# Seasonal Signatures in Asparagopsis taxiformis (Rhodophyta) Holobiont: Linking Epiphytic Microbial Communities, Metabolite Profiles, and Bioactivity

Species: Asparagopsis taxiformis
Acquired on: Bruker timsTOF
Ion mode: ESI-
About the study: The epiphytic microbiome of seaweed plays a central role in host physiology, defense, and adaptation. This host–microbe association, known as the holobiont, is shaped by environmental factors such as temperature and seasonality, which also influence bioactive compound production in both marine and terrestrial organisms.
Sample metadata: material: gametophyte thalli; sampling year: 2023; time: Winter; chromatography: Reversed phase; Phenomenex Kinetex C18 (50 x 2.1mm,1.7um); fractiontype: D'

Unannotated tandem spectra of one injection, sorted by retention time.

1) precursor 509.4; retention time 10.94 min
363.2 100
509.3 91
433.3 70

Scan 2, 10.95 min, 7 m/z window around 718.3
312.3 100
313.3 18
718.3 11
423.0 9
719.3 4
598.3 3
716.6 2
314.3 2
717.6 2
578.3 2
718.6 2
424.0 1
126.9 1
715.6 1

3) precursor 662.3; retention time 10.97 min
617.5 100
363.2 53
601.4 43
531.4 37
618.5 36
532.4 9

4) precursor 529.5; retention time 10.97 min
529.5 100
311.3 8

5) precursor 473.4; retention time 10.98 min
473.4 100
219.1 14
387.3 12
457.4 9
388.3 4
458.4 4

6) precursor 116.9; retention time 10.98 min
116.9 100
100.9 45

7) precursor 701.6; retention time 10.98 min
641.6 100
642.6 41
643.6 11
312.3 8
313.3 3
516.3 2
642.6 2
265.0 2
476.3 1
642.3 1
701.5 1
541.3 1
644.4 1

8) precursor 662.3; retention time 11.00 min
617.5 100
601.5 36
363.2 29
618.5 24
531.4 24
602.5 15
532.4 15
126.9 9
515.3 9
398.3 8

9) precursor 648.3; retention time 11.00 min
126.9 100
100.0 77

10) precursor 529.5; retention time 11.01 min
529.5 100
193.0 7

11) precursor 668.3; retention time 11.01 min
116.9 100
365.2 10
337.3 9

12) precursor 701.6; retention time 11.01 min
641.6 100
642.6 62
312.3 16
643.6 12
476.3 3
516.3 3
313.3 3
701.5 2
496.3 2
591.2 2
517.3 1
126.9 1
305.0 1
644.4 1
644.6 1
456.3 1
642.2 1
497.3 1
531.4 1
125.0 1
604.9 1
654.6 1
